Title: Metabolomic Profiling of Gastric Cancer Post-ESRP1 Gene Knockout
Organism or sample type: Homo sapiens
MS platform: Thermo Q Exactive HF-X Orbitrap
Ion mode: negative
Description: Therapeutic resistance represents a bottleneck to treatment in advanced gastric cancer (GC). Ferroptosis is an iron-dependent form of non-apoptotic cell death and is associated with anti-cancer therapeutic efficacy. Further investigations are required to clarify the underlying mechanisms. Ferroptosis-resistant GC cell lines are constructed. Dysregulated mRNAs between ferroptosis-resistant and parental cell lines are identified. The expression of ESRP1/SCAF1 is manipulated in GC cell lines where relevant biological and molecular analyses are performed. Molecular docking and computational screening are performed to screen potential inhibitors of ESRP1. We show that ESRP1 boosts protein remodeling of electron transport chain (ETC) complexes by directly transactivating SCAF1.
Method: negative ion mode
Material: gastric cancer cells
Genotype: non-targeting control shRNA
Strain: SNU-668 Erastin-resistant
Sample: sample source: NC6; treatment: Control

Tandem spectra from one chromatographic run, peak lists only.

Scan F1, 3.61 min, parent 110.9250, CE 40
strong (>30%): 110.9247
medium (5-30%): 69.1601

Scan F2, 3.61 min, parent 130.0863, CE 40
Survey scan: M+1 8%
strong (>30%): 102.9873 130.0864

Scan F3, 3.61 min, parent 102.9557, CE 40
strong (>30%): 74.9932

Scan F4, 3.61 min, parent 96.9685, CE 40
strong (>30%): 78.9580
medium (5-30%): 79.9562
weak (<5%): 70.0249 74.0776

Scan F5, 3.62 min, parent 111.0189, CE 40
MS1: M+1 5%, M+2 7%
strong (>30%): 111.0183
medium (5-30%): 68.9944 78.8719

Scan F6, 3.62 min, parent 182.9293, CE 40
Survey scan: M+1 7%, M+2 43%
strong (>30%): 61.9872 182.9292
medium (5-30%): 146.9703
weak (<5%): 93.0706 94.9165 148.9660

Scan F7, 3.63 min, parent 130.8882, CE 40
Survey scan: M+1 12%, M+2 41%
strong (>30%): 130.8884
medium (5-30%): 102.9876
weak (<5%): 86.9941 115.9199

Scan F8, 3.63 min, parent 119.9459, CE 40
strong (>30%): 61.9872 92.9589
medium (5-30%): 76.9641 94.0265

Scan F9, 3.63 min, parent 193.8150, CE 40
strong (>30%): 160.8414
medium (5-30%): 158.8461
weak (<5%): 160.8674 193.8148

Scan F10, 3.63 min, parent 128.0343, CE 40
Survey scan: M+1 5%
strong (>30%): 128.0345
medium (5-30%): 82.3407 91.9308

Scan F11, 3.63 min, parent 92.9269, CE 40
strong (>30%): 92.9270
medium (5-30%): 62.6559 88.5320

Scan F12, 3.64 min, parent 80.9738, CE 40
strong (>30%): 52.5927 63.4652

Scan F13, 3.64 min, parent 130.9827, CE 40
strong (>30%): 102.9877 115.9192
medium (5-30%): 75.0479 103.9878

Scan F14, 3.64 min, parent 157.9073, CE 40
strong (>30%): 102.9876 130.9827
medium (5-30%): 61.9873 70.9977 86.9926 114.9877 125.8719 131.9841 157.9070
weak (<5%): 127.8691

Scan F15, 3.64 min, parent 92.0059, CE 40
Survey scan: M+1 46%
strong (>30%): 51.1041 52.6866

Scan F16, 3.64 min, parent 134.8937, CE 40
strong (>30%): 92.0243 134.8939
medium (5-30%): 99.9249
weak (<5%): 91.9887

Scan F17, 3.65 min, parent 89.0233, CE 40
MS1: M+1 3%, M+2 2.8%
strong (>30%): 89.0233
weak (<5%): 71.0127 87.0074

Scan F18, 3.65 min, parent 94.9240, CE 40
strong (>30%): 78.9580
medium (5-30%): 79.9560 94.9241
weak (<5%): 59.0348

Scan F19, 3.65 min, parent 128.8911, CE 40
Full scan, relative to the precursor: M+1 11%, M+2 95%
strong (>30%): 128.8911
medium (5-30%): 102.9873
weak (<5%): 114.2315

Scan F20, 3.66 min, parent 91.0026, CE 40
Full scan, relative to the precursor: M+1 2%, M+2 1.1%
strong (>30%): 91.0281

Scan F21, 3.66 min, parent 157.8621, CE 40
strong (>30%): 102.9876 130.9826
medium (5-30%): 61.9872 70.9979 86.9927 114.9877 125.8721 131.9836 157.8626
weak (<5%): 127.8690

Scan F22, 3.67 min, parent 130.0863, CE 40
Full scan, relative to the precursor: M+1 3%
strong (>30%): 102.9876 130.0866
medium (5-30%): 61.9876 126.0186

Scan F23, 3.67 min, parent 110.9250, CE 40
strong (>30%): 110.9248
medium (5-30%): 95.8469 99.7581

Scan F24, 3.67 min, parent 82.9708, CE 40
strong (>30%): 51.9756

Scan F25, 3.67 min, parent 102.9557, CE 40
strong (>30%): 59.0278 61.6240 63.9498 92.9592

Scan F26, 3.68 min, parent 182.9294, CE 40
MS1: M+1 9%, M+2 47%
strong (>30%): 61.9873 182.9290
medium (5-30%): 146.9702
weak (<5%): 60.9991 99.9445 137.8917 148.9686

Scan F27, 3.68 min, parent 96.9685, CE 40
strong (>30%): 78.9580
medium (5-30%): 79.9559

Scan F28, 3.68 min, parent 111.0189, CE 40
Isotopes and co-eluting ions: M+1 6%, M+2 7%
strong (>30%): 111.0192
medium (5-30%): 73.0706 93.4221

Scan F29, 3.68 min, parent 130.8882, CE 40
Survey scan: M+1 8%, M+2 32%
strong (>30%): 130.8884
medium (5-30%): 102.9877
weak (<5%): 103.9888 115.9202

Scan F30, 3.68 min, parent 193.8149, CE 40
strong (>30%): 160.8414
medium (5-30%): 158.8459
weak (<5%): 160.8684 193.8150
